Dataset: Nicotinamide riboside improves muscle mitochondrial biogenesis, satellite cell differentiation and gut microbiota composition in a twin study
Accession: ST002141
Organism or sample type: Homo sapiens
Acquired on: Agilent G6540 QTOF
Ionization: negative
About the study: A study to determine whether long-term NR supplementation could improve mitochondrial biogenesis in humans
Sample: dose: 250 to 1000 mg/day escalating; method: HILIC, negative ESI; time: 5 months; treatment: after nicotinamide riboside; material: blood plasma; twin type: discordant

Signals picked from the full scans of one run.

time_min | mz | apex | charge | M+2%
3.39 | 853.003 | 1.1e3 | - | -
3.39 | 298.997 | 1.0e3 | - | -
3.39 | 722.999 | 1.0e3 | - | -
3.39 | 707.003 | 1.0e3 | - | -
3.39 | 673.005 | 9.7e2 | - | -
3.39 | 809.005 | 9.5e2 | - | -
3.39 | 288.994 | 9.2e2 | - | -
3.40 | 194.990 | 1.4e3 | - | -
3.40 | 628.999 | 1.4e3 | - | -
3.40 | 598.999 | 1.3e3 | - | -
3.40 | 446.997 | 1.3e3 | - | -
3.40 | 336.989 | 1.3e3 | - | -
3.40 | 260.762 | 1.3e3 | - | -
3.40 | 431.001 | 1.2e3 | - | -
3.40 | 444.990 | 1.2e3 | - | -
3.40 | 394.988 | 1.2e3 | - | -
3.40 | 404.997 | 1.2e3 | - | -
3.40 | 703.000 | 1.2e3 | - | -
3.40 | 577.003 | 1.2e3 | - | -
3.40 | 442.993 | 1.1e3 | - | -
3.40 | 645.003 | 1.1e3 | - | -
3.40 | 606.998 | 1.1e3 | - | -
3.40 | 621.003 | 1.0e3 | - | -
3.40 | 801.003 | 1.0e3 | - | -
3.40 | 812.997 | 1.0e3 | - | -
3.40 | 240.990 | 1.0e3 | - | -
3.40 | 755.003 | 1.0e3 | - | -
3.40 | 706.353 | 1.0e3 | - | -
3.40 | 230.989 | 1.0e3 | - | -
3.40 | 236.988 | 9.6e2 | - | -
3.41 | 531.000 | 1.4e3 | - | -
3.41 | 456.990 | 1.4e3 | - | -
3.41 | 560.997 | 1.3e3 | - | -
3.41 | 695.001 | 1.3e3 | - | -
3.41 | 546.994 | 1.3e3 | - | -
3.41 | 470.998 | 1.3e3 | - | -
3.41 | 747.001 | 1.2e3 | - | -
3.41 | 616.996 | 1.2e3 | - | -
3.41 | 681.000 | 1.2e3 | - | -
3.41 | 328.998 | 1.2e3 | - | -
3.41 | 534.999 | 1.2e3 | - | -
3.41 | 699.001 | 1.2e3 | - | -
3.41 | 162.839 | 1.1e3 | - | -
3.41 | 632.999 | 1.1e3 | - | -
3.41 | 670.999 | 1.1e3 | - | -
3.41 | 701.000 | 1.1e3 | - | -
3.41 | 278.987 | 1.1e3 | - | -
3.41 | 380.996 | 1.1e3 | - | -
3.41 | 687.000 | 1.1e3 | - | -
3.41 | 791.001 | 1.0e3 | - | -
3.41 | 771.004 | 1.0e3 | - | -
3.41 | 484.556 | 1.0e3 | - | -
3.41 | 320.998 | 9.7e2 | - | -
3.41 | 855.001 | 9.7e2 | - | -
3.41 | 928.997 | 9.2e2 | - | -
3.42 | 614.998 | 1.5e3 | - | -
3.42 | 338.995 | 1.5e3 | - | -
3.42 | 622.999 | 1.4e3 | - | -
3.42 | 573.000 | 1.3e3 | - | -
3.42 | 647.004 | 1.2e3 | - | -
3.42 | 362.993 | 1.2e3 | - | -
3.42 | 733.004 | 1.2e3 | - | -
3.42 | 430.997 | 1.2e3 | - | -
3.42 | 657.001 | 1.2e3 | - | -
3.42 | 330.700 | 1.1e3 | - | -
3.42 | 492.998 | 1.1e3 | - | -
3.42 | 764.997 | 1.1e3 | - | -
3.42 | 663.000 | 1.0e3 | - | -
3.42 | 270.992 | 9.7e2 | - | -
3.42 | 272.996 | 9.6e2 | - | -
3.43 | 424.991 | 1.4e3 | - | -
3.43 | 416.995 | 1.4e3 | - | -
3.43 | 334.989 | 1.3e3 | - | -
3.43 | 624.997 | 1.2e3 | - | -
3.43 | 677.004 | 1.2e3 | - | -
3.43 | 420.994 | 1.2e3 | - | -
3.43 | 579.002 | 1.1e3 | - | -
3.43 | 737.002 | 1.1e3 | - | -
3.43 | 338.998 | 1.1e3 | - | -
3.43 | 731.001 | 1.0e3 | - | -
3.43 | 763.008 | 1.0e3 | - | -
3.43 | 759.004 | 9.7e2 | - | -
3.44 | 526.994 | 1.4e3 | - | -
3.44 | 294.990 | 1.3e3 | - | -
3.44 | 516.998 | 1.3e3 | - | -
3.44 | 496.999 | 1.3e3 | - | -
3.44 | 306.997 | 1.3e3 | - | -
3.44 | 296.997 | 1.3e3 | - | -
3.44 | 450.995 | 1.2e3 | - | -
3.44 | 611.001 | 1.2e3 | - | -
3.44 | 640.998 | 1.2e3 | - | -
3.44 | 382.995 | 1.2e3 | - | -
3.44 | 250.992 | 1.2e3 | - | -
3.44 | 576.995 | 1.2e3 | - | -
3.44 | 262.995 | 1.2e3 | - | -
3.44 | 634.998 | 1.2e3 | - | -
3.44 | 372.994 | 1.1e3 | - | -
3.44 | 799.004 | 1.0e3 | - | -
3.44 | 643.003 | 1.0e3 | - | -
3.44 | 927.005 | 9.6e2 | - | -
3.44 | 865.010 | 9.1e2 | - | -
3.45 | 544.998 | 1.4e3 | - | -
3.45 | 354.993 | 1.2e3 | - | -
3.45 | 593.001 | 1.2e3 | - | -
3.45 | 378.995 | 1.1e3 | - | -
3.45 | 514.999 | 1.1e3 | - | -
3.45 | 524.996 | 1.1e3 | - | -
3.46 | 302.991 | 1.4e3 | - | -
3.46 | 478.999 | 1.3e3 | - | -
3.46 | 418.989 | 1.3e3 | - | -
3.46 | 494.996 | 1.1e3 | - | -
3.46 | 428.994 | 1.1e3 | - | -
3.46 | 510.996 | 1.1e3 | - | -
3.46 | 711.003 | 1.1e3 | - | -
3.46 | 609.004 | 1.0e3 | - | -
3.47 | 294.985 | 1.3e3 | - | -
3.47 | 400.998 | 1.3e3 | - | -
3.47 | 259.000 | 1.2e3 | - | -
3.47 | 488.995 | 1.2e3 | - | -
3.47 | 600.996 | 1.0e3 | - | -
3.47 | 650.994 | 9.8e2 | - | -
3.48 | 462.998 | 1.4e3 | - | -
3.48 | 450.990 | 1.3e3 | - | -
3.48 | 542.995 | 1.2e3 | - | -
3.48 | 630.999 | 1.2e3 | - | -
3.48 | 286.985 | 1.1e3 | - | -
3.48 | 693.002 | 1.1e3 | - | -
3.48 | 654.999 | 1.1e3 | - | -
3.48 | 402.992 | 1.1e3 | - | -
3.48 | 512.994 | 1.1e3 | - | -
3.48 | 414.993 | 9.7e2 | - | -
3.48 | 734.996 | 9.3e2 | - | -
3.49 | 564.997 | 1.3e3 | - | -
3.49 | 584.998 | 1.1e3 | - | -
3.49 | 312.989 | 1.1e3 | - | -
3.49 | 688.998 | 1.1e3 | - | -
3.49 | 837.002 | 1.1e3 | - | -
3.49 | 757.003 | 9.7e2 | - | -
3.50 | 386.991 | 1.4e3 | - | -
3.50 | 396.991 | 1.4e3 | - | -
3.50 | 304.991 | 1.2e3 | - | -
3.50 | 725.000 | 1.1e3 | - | -
3.50 | 683.000 | 1.1e3 | - | -
3.50 | 602.997 | 9.5e2 | - | -
3.51 | 396.996 | 1.3e3 | - | -
3.51 | 579.003 | 1.3e3 | - | -
3.51 | 370.992 | 1.2e3 | - | -
3.51 | 921.008 | 9.5e2 | - | -
3.51 | 767.003 | 9.3e2 | - | -
3.52 | 560.999 | 1.4e3 | - | -
3.52 | 410.995 | 1.3e3 | - | -
3.52 | 662.999 | 1.2e3 | - | -
3.52 | 595.001 | 1.1e3 | - | -
3.52 | 342.995 | 1.1e3 | - | -
3.52 | 380.994 | 1.0e3 | - | -
3.52 | 348.996 | 9.7e2 | - | -
3.53 | 256.987 | 1.1e3 | - | -
3.53 | 779.004 | 1.1e3 | - | -
3.53 | 226.996 | 1.0e3 | - | -
3.53 | 864.996 | 9.8e2 | - | -
3.53 | 723.007 | 9.5e2 | - | -
3.54 | 434.995 | 1.5e3 | - | -
3.54 | 366.997 | 1.3e3 | - | -
3.54 | 259.002 | 1.2e3 | - | -
3.55 | 356.991 | 1.5e3 | - | -
3.55 | 342.989 | 1.3e3 | - | -
3.55 | 448.997 | 1.3e3 | - | -
3.55 | 360.990 | 1.1e3 | - | -
3.55 | 330.996 | 1.1e3 | - | -
3.55 | 860.999 | 9.3e2 | - | -
3.56 | 418.993 | 1.5e3 | - | -
3.56 | 506.993 | 1.4e3 | - | -
3.56 | 618.999 | 1.3e3 | - | -
3.56 | 543.001 | 1.3e3 | - | -
3.56 | 672.997 | 1.2e3 | - | -
3.56 | 474.989 | 9.8e2 | - | -
3.56 | 689.008 | 9.6e2 | - | -
3.56 | 310.994 | 9.1e2 | - | -
3.57 | 443.001 | 1.2e3 | - | -
3.57 | 290.992 | 1.1e3 | - | -
3.57 | 488.998 | 1.1e3 | - | -
3.58 | 582.997 | 1.4e3 | - | -
3.58 | 388.997 | 1.3e3 | - | -
3.58 | 607.007 | 1.2e3 | - | -
3.58 | 528.992 | 1.1e3 | - | -
3.58 | 785.007 | 1.0e3 | - | -
3.58 | 247.000 | 9.8e2 | - | -
3.58 | 653.001 | 9.7e2 | - | -
3.58 | 511.005 | 9.7e2 | - | -
3.59 | 669.002 | 1.4e3 | - | -
3.59 | 622.993 | 1.1e3 | - | -
3.59 | 683.001 | 1.1e3 | 1 | -
3.59 | 364.990 | 1.0e3 | - | -
3.59 | 288.991 | 9.9e2 | - | -
3.60 | 338.995 | 1.2e3 | - | -
3.60 | 650.997 | 1.1e3 | - | -
3.60 | 404.992 | 1.1e3 | - | -
3.60 | 286.992 | 1.0e3 | - | -
3.60 | 320.999 | 1.0e3 | - | -
3.60 | 236.988 | 9.8e2 | - | -
3.61 | 330.989 | 1.3e3 | - | -
3.61 | 447.001 | 1.3e3 | - | -
3.61 | 608.994 | 1.2e3 | - | -
3.61 | 352.996 | 1.0e3 | - | -
3.61 | 829.009 | 9.6e2 | - | -
3.61 | 256.987 | 9.3e2 | - | -
3.62 | 534.992 | 1.1e3 | - | -
3.62 | 765.001 | 1.1e3 | - | -
3.62 | 777.013 | 1.0e3 | - | -
3.62 | 813.003 | 9.7e2 | - | -
3.63 | 612.998 | 1.4e3 | - | -
3.63 | 378.989 | 1.1e3 | - | -
3.63 | 258.996 | 1.1e3 | - | -
3.63 | 644.995 | 1.1e3 | - | -
3.64 | 574.999 | 1.2e3 | - | -
3.64 | 518.999 | 1.1e3 | - | -
3.64 | 442.997 | 1.1e3 | - | -
3.64 | 360.996 | 1.0e3 | - | -
3.64 | 675.004 | 1.0e3 | - | -
3.64 | 541.000 | 1.0e3 | - | -
3.65 | 556.993 | 1.1e3 | - | -
3.65 | 630.993 | 1.1e3 | - | -
3.65 | 254.990 | 1.0e3 | - | -
3.65 | 195.811 | 9.6e2 | - | -
3.65 | 398.987 | 9.1e2 | - | -
3.66 | 334.994 | 1.4e3 | - | -
3.66 | 464.996 | 1.3e3 | - | -
3.66 | 478.993 | 1.2e3 | - | -
3.66 | 430.997 | 1.1e3 | - | -
3.67 | 416.997 | 1.3e3 | - | -
3.67 | 476.994 | 1.2e3 | - | -
3.67 | 446.995 | 1.1e3 | - | -
3.67 | 705.004 | 9.6e2 | - | -
3.69 | 294.986 | 1.4e3 | - | -
3.69 | 538.993 | 1.3e3 | - | -
3.69 | 490.998 | 1.2e3 | - | -
3.69 | 520.997 | 1.2e3 | - | -
3.69 | 454.996 | 1.2e3 | - | -
3.69 | 637.000 | 1.1e3 | - | -
3.69 | 532.990 | 1.1e3 | - | -
3.69 | 781.000 | 1.1e3 | - | -
3.70 | 420.999 | 1.2e3 | - | -
3.70 | 568.998 | 1.2e3 | - | -
3.70 | 412.998 | 1.1e3 | - | -
3.70 | 262.993 | 1.0e3 | - | -
3.71 | 634.999 | 1.3e3 | - | -
3.71 | 703.001 | 1.3e3 | - | -
3.71 | 735.002 | 1.0e3 | - | -
3.72 | 468.992 | 1.3e3 | - | -
3.72 | 711.000 | 1.1e3 | - | -
3.72 | 793.003 | 9.7e2 | - | -
3.72 | 775.009 | 9.7e2 | - | -
3.72 | 745.000 | 9.5e2 | - | -
3.73 | 372.998 | 1.4e3 | - | -
3.73 | 398.994 | 1.2e3 | - | -
3.73 | 763.007 | 1.0e3 | - | -
3.73 | 869.003 | 9.4e2 | - | -
3.74 | 340.995 | 1.3e3 | - | -
3.74 | 352.992 | 1.3e3 | - | -
3.74 | 629.002 | 1.2e3 | - | -
3.74 | 638.996 | 1.1e3 | - | -
3.74 | 442.990 | 1.0e3 | - | -
3.74 | 380.988 | 9.8e2 | - | -
3.75 | 322.994 | 1.3e3 | - | -
3.75 | 484.996 | 1.2e3 | - | -
3.75 | 366.999 | 1.2e3 | - | -
3.75 | 560.998 | 1.1e3 | - | -
3.75 | 320.994 | 9.4e2 | - | -
3.76 | 539.000 | 1.2e3 | - | -
3.76 | 751.002 | 1.0e3 | - | -
3.76 | 843.002 | 9.3e2 | - | -
3.77 | 696.999 | 1.2e3 | - | -
3.77 | 452.999 | 1.1e3 | - | -
3.77 | 653.000 | 1.1e3 | - | -
3.77 | 789.003 | 9.3e2 | - | -
3.78 | 655.000 | 1.4e3 | - | -
3.78 | 470.995 | 1.3e3 | - | -
3.78 | 550.997 | 1.3e3 | - | -
3.78 | 521.001 | 1.1e3 | - | -
3.78 | 627.000 | 1.1e3 | - | -
3.78 | 564.993 | 1.1e3 | - | -
3.78 | 404.993 | 1.0e3 | - | -
3.78 | 274.990 | 9.4e2 | - | -
3.79 | 605.004 | 1.4e3 | - | -
3.79 | 490.991 | 1.3e3 | - | -
3.79 | 354.995 | 1.1e3 | - | -
3.79 | 366.995 | 1.1e3 | - | -
3.79 | 526.999 | 9.5e2 | - | -
3.79 | 312.992 | 9.5e2 | - | -
3.80 | 400.994 | 1.4e3 | - | -
3.80 | 618.998 | 1.3e3 | - | -
3.80 | 558.997 | 1.3e3 | - | -
3.80 | 474.993 | 1.3e3 | - | -
3.81 | 679.001 | 1.2e3 | - | -
3.81 | 526.992 | 1.0e3 | - | -
3.81 | 782.999 | 9.6e2 | - | -
3.82 | 330.985 | 1.3e3 | - | -
3.82 | 306.994 | 1.2e3 | - | -
3.82 | 596.994 | 1.0e3 | - | -
3.82 | 674.992 | 9.6e2 | - | -
3.82 | 973.006 | 9.5e2 | - | -
3.83 | 456.994 | 1.4e3 | - | -
3.83 | 378.994 | 1.1e3 | - | -
3.83 | 511.002 | 1.1e3 | - | -
3.83 | 651.004 | 9.7e2 | - | -
3.83 | 170.944 | 9.4e2 | - | -
3.83 | 631.002 | 9.2e2 | - | -
3.84 | 458.991 | 1.5e3 | - | -
3.84 | 611.001 | 1.4e3 | - | -
3.84 | 322.995 | 1.2e3 | - | -
3.84 | 594.991 | 1.1e3 | - | -
3.84 | 729.002 | 1.1e3 | - | -
3.84 | 809.013 | 1.1e3 | - | -
3.84 | 811.017 | 9.8e2 | - | -
3.84 | 320.998 | 9.4e2 | - | -
3.84 | 787.002 | 9.1e2 | - | -
3.85 | 588.992 | 1.3e3 | - | -
3.85 | 430.993 | 1.2e3 | - | -
3.86 | 356.996 | 1.4e3 | - | -
3.86 | 657.000 | 1.2e3 | - | -
3.86 | 380.994 | 1.1e3 | - | -
3.86 | 759.002 | 1.1e3 | - | -
3.86 | 833.006 | 9.2e2 | - | -
3.87 | 314.992 | 1.5e3 | - | -
3.87 | 346.994 | 1.3e3 | - | -
3.87 | 643.000 | 1.2e3 | - | -
3.87 | 661.001 | 1.1e3 | - | -
3.87 | 372.991 | 1.1e3 | - | -
3.87 | 677.003 | 1.0e3 | - | -
3.87 | 690.998 | 1.0e3 | - | -
3.87 | 807.000 | 9.2e2 | - | -
3.88 | 444.989 | 1.2e3 | - | -
3.88 | 538.992 | 1.2e3 | - | -
3.88 | 448.998 | 1.2e3 | - | -
3.88 | 412.992 | 1.0e3 | - | -
3.88 | 398.999 | 9.9e2 | - | -
3.88 | 360.990 | 9.6e2 | - | -
3.88 | 288.996 | 9.5e2 | - | -
3.88 | 628.999 | 9.3e2 | - | -
3.89 | 372.996 | 1.4e3 | - | -
3.89 | 781.002 | 1.0e3 | - | -
3.90 | 341.000 | 1.4e3 | - | -
3.90 | 388.993 | 1.2e3 | - | -
3.90 | 464.996 | 1.2e3 | - | -
3.90 | 689.006 | 1.1e3 | - | -
3.90 | 304.990 | 9.8e2 | - | -
3.91 | 350.996 | 1.5e3 | - | -
3.91 | 382.999 | 1.4e3 | - | -
3.91 | 540.996 | 1.3e3 | - | -
3.91 | 460.995 | 1.3e3 | - | -
3.91 | 296.997 | 1.2e3 | - | -
3.91 | 552.997 | 1.2e3 | - | -
3.91 | 709.000 | 1.1e3 | - | -
3.91 | 663.006 | 1.1e3 | - | -
3.91 | 725.002 | 1.1e3 | - | -
3.91 | 510.994 | 1.0e3 | - | -
3.91 | 739.008 | 9.5e2 | - | -
3.92 | 316.991 | 1.3e3 | - | -
3.92 | 434.994 | 1.3e3 | - | -
3.92 | 418.994 | 1.3e3 | - | -
3.92 | 565.001 | 1.0e3 | - | -
3.92 | 274.988 | 9.6e2 | - | -
3.93 | 532.997 | 1.4e3 | - | -
3.93 | 502.997 | 1.3e3 | - | -
3.93 | 570.999 | 1.2e3 | - | -
3.93 | 330.991 | 1.2e3 | - | -
3.93 | 527.001 | 1.1e3 | - | -
3.93 | 130.993 | 1.1e3 | - | -
3.93 | 711.000 | 1.1e3 | - | -
3.93 | 250.993 | 1.0e3 | - | -
3.93 | 272.997 | 9.6e2 | - | -
3.93 | 740.996 | 9.3e2 | - | -
3.94 | 256.988 | 1.3e3 | - | -
3.94 | 420.995 | 1.2e3 | - | -
3.94 | 555.004 | 1.2e3 | - | -
3.94 | 547.000 | 1.2e3 | - | -
3.94 | 564.993 | 1.1e3 | - | -
3.94 | 763.002 | 9.7e2 | - | -
3.94 | 1033.992 | 9.4e2 | - | -
3.95 | 340.995 | 1.4e3 | - | -
3.95 | 598.998 | 1.2e3 | - | -
3.95 | 502.990 | 1.1e3 | - | -
3.95 | 744.999 | 1.1e3 | - | -
3.95 | 660.999 | 1.1e3 | - | -
3.95 | 845.003 | 9.9e2 | - | -
3.95 | 829.004 | 9.1e2 | - | -
3.96 | 312.989 | 1.3e3 | - | -
3.96 | 680.999 | 1.2e3 | - | -
3.96 | 458.988 | 1.2e3 | - | -
3.96 | 688.998 | 1.1e3 | - | -
3.96 | 362.991 | 1.1e3 | - | -
3.96 | 624.998 | 1.0e3 | - | -
3.96 | 721.000 | 1.0e3 | - | -
3.96 | 666.995 | 1.0e3 | - | -
3.97 | 530.993 | 1.3e3 | - | -
3.97 | 436.991 | 1.2e3 | - | -
3.97 | 414.998 | 1.2e3 | - | -
3.97 | 274.994 | 1.2e3 | - | -
3.97 | 602.999 | 1.1e3 | - | -
3.97 | 647.007 | 9.9e2 | - | -
